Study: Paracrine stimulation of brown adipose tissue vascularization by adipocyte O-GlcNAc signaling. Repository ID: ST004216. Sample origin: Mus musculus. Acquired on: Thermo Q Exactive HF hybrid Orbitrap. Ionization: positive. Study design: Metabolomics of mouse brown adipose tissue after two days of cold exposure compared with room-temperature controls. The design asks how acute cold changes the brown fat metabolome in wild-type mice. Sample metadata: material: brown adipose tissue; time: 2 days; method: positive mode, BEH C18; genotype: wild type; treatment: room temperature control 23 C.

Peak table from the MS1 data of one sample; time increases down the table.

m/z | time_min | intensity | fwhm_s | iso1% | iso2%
341.2660 | 9.44 | 4.4e5 | 3 | - | -
411.2530 | 9.44 | 4.2e5 | 5 | - | -
394.2701 | 9.44 | 3.9e5 | 3 | - | -
115.0367 | 9.44 | 3.2e5 | 8 | - | -
319.2841 | 9.44 | 3.1e5 | 3 | - | -
140.0684 | 9.44 | 3.0e5 | 9 | - | -
134.1177 | 9.45 | 3.4e6 | 11 | - | -
140.9619 | 9.45 | 2.2e6 | 9 | - | -
161.0123 | 9.45 | 2.0e6 | 7 | - | -
159.9693 | 9.45 | 9.2e5 | 15 | - | -
125.9864 | 9.45 | 9.2e5 | 9 | - | -
176.9847 | 9.45 | 6.9e5 | 7 | - | -
177.0072 | 9.45 | 5.2e5 | 7 | - | -
113.9639 | 9.45 | 5.1e5 | 9 | - | -
99.9353 | 9.45 | 4.7e5 | 8 | - | -
178.9851 | 9.45 | 4.3e5 | 8 | - | -
139.9634 | 9.45 | 3.8e5 | 10 | - | -
102.9704 | 9.45 | 3.3e5 | 7 | - | -
336.3107 | 9.45 | 3.2e5 | 2 | - | -
151.1160 | 9.45 | 3.1e5 | 4 | - | -
324.2895 | 9.46 | 3.1e6 | 2 | - | -
346.2714 | 9.46 | 2.2e6 | 2 | - | -
269.2475 | 9.46 | 1.3e6 | 2 | - | -
264.2297 | 9.46 | 1.1e6 | 2 | - | -
548.3016 | 9.46 | 5.7e5 | 2 | - | -
616.3457 | 9.46 | 5.2e5 | 3 | - | -
531.2748 | 9.46 | 4.8e5 | 2 | - | -
210.1103 | 9.46 | 3.4e5 | 4 | - | -
433.2350 | 9.46 | 3.2e5 | 3 | - | -
103.0060 | 9.46 | 3.1e5 | 15 | - | -
292.6546 | 9.47 | 2.7e6 | 2 | 32 | -
307.1352 | 9.47 | 2.4e6 | 2 | - | -
568.3375 | 9.47 | 2.4e6 | 2 | 29 | -
291.1629 | 9.47 | 2.2e6 | 2 | - | -
300.6407 | 9.47 | 1.3e6 | 2 | - | -
301.1409 | 9.47 | 1.1e6 | 7 | - | -
309.1356 | 9.47 | 1.1e6 | 2 | - | -
351.2504 | 9.47 | 8.8e5 | 2 | - | -
306.1383 | 9.47 | 8.4e5 | 2 | - | -
347.1252 | 9.47 | 7.4e5 | 7 | 19 | -
300.1423 | 9.47 | 7.4e5 | 3 | - | -
329.2684 | 9.47 | 6.9e5 | 2 | - | -
253.2161 | 9.47 | 6.6e5 | 2 | - | -
197.6352 | 9.47 | 6.4e5 | 2 | - | -
284.6658 | 9.47 | 5.2e5 | 2 | - | -
303.2434 | 9.47 | 5.1e5 | 4 | - | -
353.2490 | 9.47 | 3.9e5 | 8 | - | -
240.1571 | 9.47 | 3.6e5 | 4 | - | -
296.2194 | 9.47 | 3.6e5 | 4 | - | -
509.2881 | 9.47 | 3.4e5 | 4 | - | -
289.2736 | 9.47 | 3.2e5 | 7 | - | -
306.2998 | 9.47 | 3.0e5 | 3 | - | -
288.6407 | 9.48 | 2.5e6 | 2 | 20 | -
581.5019 | 9.48 | 2.3e6 | 2 | 44 | -
512.5042 | 9.48 | 1.6e6 | 2 | - | -
302.2350 | 9.48 | 1.1e6 | 3 | - | -
288.1420 | 9.48 | 9.2e5 | 2 | - | -
420.2827 | 9.48 | 8.2e5 | 2 | - | -
272.6660 | 9.48 | 8.2e5 | 3 | - | -
428.2690 | 9.48 | 7.0e5 | 2 | - | -
289.6409 | 9.48 | 6.4e5 | 2 | - | -
336.1829 | 9.48 | 4.5e5 | 3 | - | -
179.1432 | 9.48 | 3.3e5 | 8 | - | -
280.2377 | 9.48 | 3.0e5 | 7 | - | -
544.3381 | 9.49 | 4.9e6 | 2 | 29 | -
504.3090 | 9.49 | 4.5e6 | 3 | 25 | -
280.6545 | 9.49 | 3.2e6 | 3 | 27 | -
280.2514 | 9.49 | 1.6e6 | 7 | - | -
528.3217 | 9.49 | 9.7e5 | 2 | - | -
570.3556 | 9.49 | 9.0e5 | 2 | - | -
184.0735 | 9.49 | 8.1e5 | 4 | - | -
271.6312 | 9.49 | 4.7e5 | 2 | - | -
295.2244 | 9.49 | 4.5e5 | 2 | - | -
284.6764 | 9.50 | 1.7e6 | 3 | 38 | -
1017.6884 | 9.50 | 1.3e6 | 2 | - | -
414.7632 | 9.50 | 1.0e6 | 3 | - | -
536.3085 | 9.50 | 7.4e5 | 2 | - | -
280.2468 | 9.50 | 6.0e5 | 7 | - | -
305.6731 | 9.50 | 5.4e5 | 3 | - | -
417.2594 | 9.50 | 4.9e5 | 3 | - | -
306.1519 | 9.50 | 4.8e5 | 2 | - | -
259.6579 | 9.50 | 4.3e5 | 2 | - | -
125.0000 | 9.50 | 4.2e5 | 3 | - | -
765.9875 | 9.50 | 3.7e5 | 2 | - | -
275.6332 | 9.50 | 5.0e6 | 3 | 26 | -
407.2751 | 9.50 | 4.1e6 | 3 | 48 | -
523.3002 | 9.50 | 3.5e6 | 2 | 47 | -
296.1463 | 9.50 | 3.1e6 | 3 | 26 | -
280.2705 | 9.50 | 2.4e6 | 7 | - | -
275.1347 | 9.50 | 2.1e6 | 3 | - | -
524.3009 | 9.50 | 2.1e6 | 2 | 40 | -
124.0833 | 9.50 | 1.9e6 | 3 | - | -
507.3253 | 9.50 | 1.5e6 | 3 | 66 | -
124.0847 | 9.50 | 1.5e6 | 3 | - | -
522.8026 | 9.50 | 1.4e6 | 2 | - | -
277.6690 | 9.50 | 1.1e6 | 3 | 29 | -
399.2862 | 9.50 | 8.8e5 | 4 | 71 | -
284.1398 | 9.50 | 8.3e5 | 3 | - | -
762.9788 | 9.50 | 8.2e5 | 2 | 102 | -
1013.6556 | 9.50 | 8.2e5 | 2 | - | -
268.6636 | 9.50 | 7.0e5 | 3 | - | -
285.6383 | 9.50 | 6.5e5 | 2 | - | -
302.9434 | 9.50 | 5.5e5 | 3 | - | -
284.6379 | 9.50 | 5.4e5 | 2 | - | -
534.2965 | 9.50 | 5.4e5 | 3 | - | -
124.3342 | 9.50 | 5.0e5 | 3 | - | -
295.6479 | 9.50 | 4.6e5 | 2 | - | -
294.6441 | 9.50 | 4.3e5 | 2 | - | -
124.3356 | 9.50 | 4.1e5 | 2 | - | -
274.6356 | 9.50 | 3.3e5 | 2 | - | -
70.0646 | 9.51 | 4.7e6 | 4 | - | -
462.2982 | 9.51 | 2.8e6 | 3 | 22 | -
415.2612 | 9.51 | 2.7e6 | 3 | 40 | -
528.3093 | 9.51 | 2.5e6 | 3 | - | -
81.0700 | 9.51 | 3.5e5 | 7 | - | -
538.9158 | 9.51 | 3.1e5 | 3 | 99 | -
494.2906 | 9.52 | 1.2e6 | 2 | - | -
337.2736 | 9.52 | 1.0e6 | 3 | - | -
546.9041 | 9.52 | 9.5e5 | 3 | 59 | -
270.2791 | 9.52 | 9.0e5 | 2 | - | -
399.3080 | 9.52 | 7.7e5 | 4 | - | -
502.2765 | 9.52 | 7.7e5 | 2 | - | -
128.1071 | 9.52 | 7.0e5 | 6 | - | -
410.2650 | 9.52 | 5.9e5 | 3 | - | -
179.1796 | 9.52 | 4.8e5 | 6 | - | -
175.1484 | 9.52 | 4.6e5 | 6 | - | -
120.9795 | 9.52 | 3.1e5 | 15 | - | -
476.2751 | 9.53 | 2.8e6 | 3 | 28 | -
281.2615 | 9.53 | 2.2e6 | 6 | - | -
184.1698 | 9.53 | 2.1e6 | 6 | 13 | -
156.1385 | 9.53 | 1.8e6 | 6 | - | -
170.1541 | 9.53 | 1.6e6 | 7 | 12 | -
255.6289 | 9.53 | 1.5e6 | 2 | - | -
246.6235 | 9.53 | 1.4e6 | 3 | - | -
224.2010 | 9.53 | 1.3e6 | 7 | - | -
210.1854 | 9.53 | 1.2e6 | 7 | - | -
95.0856 | 9.53 | 1.1e6 | 7 | - | -
142.1228 | 9.53 | 1.1e6 | 7 | - | -
70.3154 | 9.53 | 1.0e6 | 6 | - | -
425.2660 | 9.53 | 9.9e5 | 2 | - | -
386.2515 | 9.53 | 8.9e5 | 2 | - | -
642.3615 | 9.53 | 8.6e5 | 3 | - | -
438.3789 | 9.53 | 8.0e5 | 5 | 29 | -
297.2789 | 9.53 | 6.6e5 | 3 | - | -
436.2822 | 9.53 | 5.8e5 | 3 | - | -
394.2375 | 9.53 | 5.7e5 | 2 | - | -
311.2559 | 9.53 | 5.3e5 | 7 | - | -
238.2166 | 9.53 | 5.1e5 | 7 | - | -
105.0700 | 9.53 | 4.9e5 | 5 | - | -
255.2319 | 9.53 | 4.8e5 | 3 | - | -
114.0915 | 9.53 | 4.5e5 | 7 | - | -
297.2899 | 9.53 | 4.2e5 | 3 | - | -
168.1385 | 9.53 | 4.1e5 | 5 | - | -
281.5619 | 9.53 | 3.8e5 | 4 | - | -
93.0700 | 9.53 | 3.1e5 | 7 | - | -
100.0758 | 9.53 | 3.1e5 | 9 | - | -
167.1432 | 9.53 | 3.0e5 | 8 | - | -
325.3211 | 9.54 | 4.0e6 | 4 | 27 | -
364.2158 | 9.54 | 3.9e6 | 4 | 21 | -
299.2368 | 9.54 | 3.7e6 | 3 | 43 | -
70.0652 | 9.54 | 3.6e6 | 3 | - | -
380.1882 | 9.54 | 3.6e6 | 3 | 22 | 32
318.2192 | 9.54 | 3.2e6 | 4 | 20 | -
281.2620 | 9.54 | 2.0e6 | 5 | - | -
198.1855 | 9.54 | 2.0e6 | 7 | 23 | -
581.5020 | 9.54 | 1.9e6 | 3 | 44 | -
286.2712 | 9.54 | 1.9e6 | 3 | 27 | -
348.2382 | 9.54 | 1.8e6 | 3 | 18 | 10
75.5600 | 9.54 | 1.6e6 | 3 | - | -
168.6143 | 9.54 | 1.6e6 | 4 | 31 | -
91.0391 | 9.54 | 1.6e6 | 11 | - | -
379.1912 | 9.54 | 1.2e6 | 3 | 23 | 64
75.5607 | 9.54 | 1.1e6 | 3 | - | -
438.8652 | 9.54 | 1.0e6 | 2 | 44 | -
394.3526 | 9.54 | 8.3e5 | 6 | 38 | -
159.6090 | 9.54 | 7.0e5 | 3 | - | -
91.0543 | 9.54 | 6.8e5 | 4 | - | -
70.3161 | 9.54 | 6.7e5 | 7 | - | -
279.9441 | 9.54 | 6.5e5 | 3 | - | -
182.1542 | 9.54 | 6.4e5 | 6 | - | -
303.2438 | 9.54 | 6.2e5 | 2 | - | -
614.4835 | 9.54 | 5.2e5 | 5 | - | -
165.1639 | 9.54 | 4.8e5 | 7 | - | -
384.1841 | 9.54 | 4.5e5 | 3 | - | -
149.1326 | 9.54 | 4.2e5 | 7 | - | -
135.1170 | 9.54 | 3.9e5 | 7 | - | -
377.3261 | 9.54 | 3.9e5 | 5 | - | -
177.6196 | 9.54 | 3.7e5 | 3 | - | -
193.1590 | 9.54 | 3.6e5 | 3 | - | -
302.9397 | 9.54 | 3.4e5 | 8 | - | -
311.3056 | 9.54 | 3.2e5 | 3 | - | -
75.8109 | 9.54 | 3.2e5 | 3 | - | -
278.9773 | 9.54 | 3.0e5 | 6 | - | -
290.2452 | 9.55 | 1.4e6 | 2 | - | -
352.2457 | 9.55 | 1.1e6 | 3 | - | -
197.6353 | 9.55 | 1.1e6 | 3 | - | -
196.1699 | 9.55 | 8.5e5 | 7 | - | -
281.2571 | 9.55 | 7.6e5 | 7 | - | -
172.0946 | 9.55 | 6.2e5 | 3 | - | -
212.2010 | 9.55 | 5.8e5 | 7 | - | -
350.3264 | 9.55 | 5.6e5 | 6 | - | -
570.4575 | 9.55 | 5.1e5 | 5 | - | -
163.1483 | 9.55 | 4.7e5 | 6 | - | -
312.2896 | 9.55 | 4.2e5 | 6 | - | -
123.1169 | 9.55 | 3.8e5 | 7 | - | -
278.9695 | 9.55 | 3.7e5 | 5 | - | -
121.1013 | 9.55 | 3.5e5 | 6 | - | -
147.1170 | 9.55 | 3.0e5 | 7 | - | -
104.1071 | 9.56 | 2.5e6 | 3 | - | -
420.2828 | 9.56 | 2.4e6 | 2 | 45 | -
428.2688 | 9.56 | 1.6e6 | 2 | - | -
443.3347 | 9.56 | 7.8e5 | 5 | 29 | -
482.4057 | 9.56 | 7.5e5 | 5 | - | -
526.4322 | 9.56 | 6.7e5 | 5 | 31 | -
487.3609 | 9.56 | 4.3e5 | 7 | - | -
168.9805 | 9.56 | 3.3e5 | 7 | - | -
541.3297 | 9.57 | 3.9e6 | 2 | 47 | -
288.1422 | 9.57 | 3.5e6 | 3 | - | -
289.6599 | 9.57 | 3.1e6 | 2 | - | -
289.6409 | 9.57 | 2.6e6 | 3 | 26 | -
549.3159 | 9.57 | 2.1e6 | 2 | 58 | -
1043.7053 | 9.57 | 2.0e6 | 2 | 55 | -
272.6660 | 9.57 | 1.9e6 | 2 | 30 | -
281.6710 | 9.57 | 1.1e6 | 3 | - | -
130.5871 | 9.57 | 1.1e6 | 3 | - | -
290.6387 | 9.57 | 1.1e6 | 3 | - | -
533.3410 | 9.57 | 8.9e5 | 2 | - | -
287.6432 | 9.57 | 5.9e5 | 3 | - | -
320.2582 | 9.58 | 3.4e6 | 3 | 22 | -
341.1785 | 9.58 | 9.4e5 | 2 | - | -
357.1511 | 9.58 | 9.2e5 | 3 | - | -
130.5887 | 9.58 | 7.5e5 | 3 | - | -
285.2210 | 9.58 | 4.7e5 | 2 | - | -
439.2550 | 9.58 | 3.1e5 | 2 | - | -
130.8380 | 9.58 | 3.0e5 | 2 | - | -
259.6313 | 9.59 | 3.4e6 | 2 | 27 | -
267.6174 | 9.59 | 2.6e6 | 3 | 25 | -
337.2736 | 9.59 | 2.5e6 | 3 | 23 | -
466.5349 | 9.59 | 1.4e6 | 3 | 38 | -
520.3062 | 9.59 | 1.4e6 | 2 | 62 | -
267.1190 | 9.59 | 1.2e6 | 2 | - | -
299.2580 | 9.59 | 1.2e6 | 3 | 18 | -
528.2925 | 9.59 | 1.1e6 | 2 | 64 | -
548.3720 | 9.59 | 7.9e5 | 3 | - | -
1001.6572 | 9.59 | 7.5e5 | 2 | - | -
316.2845 | 9.59 | 5.2e5 | 2 | - | -
281.2475 | 9.59 | 4.5e5 | 3 | - | -
398.7435 | 9.60 | 3.0e6 | 3 | 40 | -
419.7672 | 9.60 | 1.8e6 | 2 | 38 | -
572.3714 | 9.60 | 9.1e5 | 3 | - | -
959.6098 | 9.60 | 7.5e5 | 2 | - | -
507.2690 | 9.60 | 5.9e5 | 2 | - | -
411.7783 | 9.60 | 5.4e5 | 2 | - | -
560.3116 | 9.60 | 5.4e5 | 3 | 41 | -
120.0755 | 9.60 | 5.3e5 | 2 | - | -
390.7547 | 9.60 | 4.8e5 | 2 | 50 | -
339.2891 | 9.60 | 4.7e5 | 2 | - | -
600.3513 | 9.60 | 4.6e5 | 3 | 30 | -
499.7842 | 9.60 | 4.6e5 | 2 | - | -
120.0768 | 9.60 | 3.9e5 | 2 | - | -
301.2012 | 9.60 | 2.9e6 | 3 | 14 | 16
321.2416 | 9.60 | 2.5e6 | 3 | 22 | -
540.5359 | 9.60 | 1.6e6 | 3 | 29 | -
375.2504 | 9.60 | 9.1e5 | 3 | - | -
594.3536 | 9.60 | 7.1e5 | 2 | - | -
393.2401 | 9.60 | 4.8e5 | 3 | - | -
364.1694 | 9.60 | 4.0e5 | 2 | - | -
406.2313 | 9.60 | 3.4e5 | 2 | - | -
332.1541 | 9.61 | 2.9e6 | 3 | 16 | 66
337.1468 | 9.61 | 1.8e6 | 3 | 21 | 12
300.2896 | 9.61 | 1.7e6 | 3 | 26 | -
530.3248 | 9.61 | 1.2e6 | 3 | 24 | -
290.2453 | 9.61 | 1.2e6 | 3 | - | -
518.3224 | 9.61 | 1.2e6 | 3 | 29 | -
595.4040 | 9.61 | 1.1e6 | 2 | 44 | -
140.0683 | 9.61 | 1.1e6 | 3 | - | -
317.1870 | 9.61 | 9.6e5 | 3 | - | -
261.2212 | 9.61 | 7.1e5 | 4 | - | -
331.1557 | 9.61 | 6.1e5 | 3 | - | -
280.1049 | 9.61 | 4.1e5 | 8 | - | -
253.1411 | 9.61 | 3.4e5 | 6 | - | -
542.3225 | 9.61 | 3.3e5 | 2 | - | -
494.3247 | 9.61 | 2.9e5 | 2 | - | -
323.1956 | 9.62 | 3.6e6 | 3 | 19 | -
322.2714 | 9.62 | 1.6e6 | 2 | - | -
271.2744 | 9.62 | 1.3e6 | 3 | - | -
256.0404 | 9.62 | 6.6e5 | 3 | - | -
240.1571 | 9.62 | 6.5e5 | 8 | - | -
293.2562 | 9.62 | 3.6e5 | 2 | - | -
502.3274 | 9.63 | 4.1e6 | 2 | 24 | -
267.1631 | 9.63 | 1.8e6 | 2 | - | -
299.1893 | 9.63 | 1.7e6 | 2 | - | -
315.1616 | 9.63 | 1.2e6 | 3 | - | -
324.1619 | 9.63 | 1.1e6 | 2 | - | -
285.1736 | 9.63 | 1.1e6 | 2 | - | -
315.2379 | 9.63 | 6.8e5 | 2 | - | -
200.1648 | 9.63 | 6.6e5 | 3 | - | -
283.1353 | 9.63 | 6.1e5 | 2 | - | -
313.1686 | 9.63 | 6.0e5 | 2 | - | -
314.1648 | 9.63 | 5.8e5 | 2 | - | -
241.1774 | 9.63 | 4.6e5 | 8 | - | -
380.2772 | 9.63 | 4.5e5 | 3 | - | -
282.1384 | 9.63 | 4.2e5 | 2 | - | -
326.1624 | 9.63 | 4.0e5 | 2 | - | -
183.1358 | 9.63 | 3.7e5 | 8 | - | -
347.1879 | 9.63 | 3.7e5 | 3 | - | -
267.1567 | 9.63 | 3.1e5 | 7 | - | -
403.2820 | 9.64 | 7.0e5 | 3 | - | -
535.5207 | 9.64 | 6.5e5 | 3 | 29 | -
129.0524 | 9.64 | 3.7e5 | 22 | - | -
349.2736 | 9.65 | 2.0e6 | 3 | 22 | -
262.2716 | 9.65 | 1.5e6 | 3 | - | -
257.2607 | 9.65 | 1.5e6 | 2 | - | -
294.2193 | 9.65 | 1.4e6 | 3 | - | -
259.6496 | 9.65 | 5.6e5 | 2 | - | -
376.3186 | 9.65 | 3.5e5 | 3 | - | -
267.6355 | 9.65 | 3.0e5 | 2 | - | -
340.2158 | 9.66 | 2.6e6 | 3 | 19 | -
100.1122 | 9.66 | 1.8e6 | 25 | - | -
301.3213 | 9.66 | 1.6e6 | 3 | - | -
356.1882 | 9.66 | 1.5e6 | 3 | 18 | 33
161.0123 | 9.66 | 1.3e6 | 4 | - | -
275.2370 | 9.66 | 1.0e6 | 2 | - | -
355.1912 | 9.66 | 7.0e5 | 2 | - | -
166.9851 | 9.66 | 6.8e5 | 23 | - | -
150.9690 | 9.66 | 6.8e5 | 5 | - | -
176.9847 | 9.66 | 5.6e5 | 4 | - | -
354.3365 | 9.66 | 4.3e5 | 2 | - | -
280.1625 | 9.66 | 3.7e5 | 11 | - | -
255.9851 | 9.66 | 3.4e5 | 2 | - | -
213.1675 | 9.66 | 3.1e5 | 5 | - | -
460.2802 | 9.67 | 3.3e6 | 2 | 22 | -
238.6262 | 9.67 | 3.0e6 | 2 | - | -
548.3722 | 9.67 | 2.9e6 | 3 | 30 | -
246.6123 | 9.67 | 1.2e6 | 2 | - | -
136.9543 | 9.67 | 4.2e5 | 10 | - | -
157.0837 | 9.67 | 3.8e5 | 7 | - | -
159.9824 | 9.67 | 3.3e5 | 9 | - | -
301.6487 | 9.67 | 3.1e5 | 2 | - | -
177.0073 | 9.67 | 3.1e5 | 10 | - | -
152.9694 | 9.67 | 3.0e5 | 25 | - | -
510.3561 | 9.68 | 4.7e6 | 3 | 28 | -
134.1177 | 9.68 | 3.7e6 | 10 | - | -
283.2823 | 9.68 | 2.9e6 | 2 | - | -
172.0946 | 9.68 | 1.7e6 | 7 | - | -
427.3032 | 9.68 | 8.9e5 | 2 | - | -
169.1201 | 9.68 | 6.6e5 | 8 | - | -
494.5666 | 9.69 | 2.1e6 | 3 | 37 | -
532.3383 | 9.69 | 1.5e6 | 2 | - | -
348.2872 | 9.69 | 1.0e6 | 2 | - | -
299.1956 | 9.69 | 8.9e5 | 2 | - | -
339.1841 | 9.69 | 8.8e5 | 2 | - | -
338.3416 | 9.69 | 6.2e5 | 21 | - | -
506.3246 | 9.69 | 5.0e5 | 2 | - | -
269.2265 | 9.69 | 3.9e5 | 3 | - | -
115.0367 | 9.69 | 3.3e5 | 9 | - | -
155.1066 | 9.69 | 3.2e5 | 2 | - | -
234.0585 | 9.69 | 3.0e5 | 7 | - | -
293.1788 | 9.70 | 4.7e6 | 3 | 20 | -
255.2320 | 9.70 | 3.6e6 | 3 | 17 | -
70.5684 | 9.70 | 3.1e6 | 2 | - | -
309.2272 | 9.70 | 2.4e6 | 3 | - | -
341.1773 | 9.70 | 2.2e6 | 3 | - | -
352.1780 | 9.70 | 1.9e6 | 3 | - | -
311.1891 | 9.70 | 1.8e6 | 3 | - | -
308.1541 | 9.70 | 1.7e6 | 2 | - | -
547.4044 | 9.70 | 1.4e6 | 2 | 45 | -
350.1776 | 9.70 | 1.4e6 | 3 | - | -
325.2048 | 9.70 | 1.4e6 | 2 | - | -
326.3053 | 9.70 | 1.1e6 | 2 | - | -
468.3088 | 9.70 | 1.0e6 | 2 | - | -
140.0684 | 9.70 | 9.6e5 | 5 | - | -
237.2214 | 9.70 | 8.5e5 | 2 | - | -
296.2197 | 9.70 | 7.9e5 | 13 | - | -
559.5179 | 9.70 | 7.9e5 | 3 | - | -
194.1155 | 9.70 | 5.2e5 | 4 | - | -
340.1695 | 9.70 | 5.1e5 | 2 | - | -
537.5364 | 9.71 | 2.0e6 | 4 | 39 | -
506.3611 | 9.71 | 1.4e6 | 2 | - | -
590.4232 | 9.71 | 1.1e6 | 2 | - | -
574.4512 | 9.71 | 1.0e6 | 2 | - | -
261.1309 | 9.71 | 6.6e5 | 118 | - | -
364.3421 | 9.71 | 4.6e5 | 7 | - | -
457.3502 | 9.71 | 4.4e5 | 5 | - | -
496.4217 | 9.71 | 4.4e5 | 6 | - | -
305.2590 | 9.71 | 1.7e6 | 4 | - | -
283.2722 | 9.71 | 1.5e6 | 2 | - | -
281.9567 | 9.71 | 1.2e6 | 5 | - | -
569.5596 | 9.71 | 1.2e6 | 4 | 39 | -
76.3148 | 9.71 | 8.7e5 | 4 | - | -
282.6000 | 9.71 | 6.3e5 | 6 | - | -
280.9773 | 9.71 | 6.1e5 | 5 | - | -
303.9001 | 9.71 | 5.5e5 | 4 | - | -
283.5874 | 9.71 | 5.4e5 | 5 | - | -
73.2390 | 9.71 | 5.3e5 | 4 | - | -
239.1490 | 9.71 | 5.2e5 | 18 | - | -
282.6217 | 9.71 | 5.0e5 | 4 | - | -
121.1013 | 9.71 | 4.7e5 | 6 | - | -
391.3419 | 9.71 | 4.2e5 | 5 | - | -
228.1209 | 9.71 | 4.2e5 | 7 | - | -
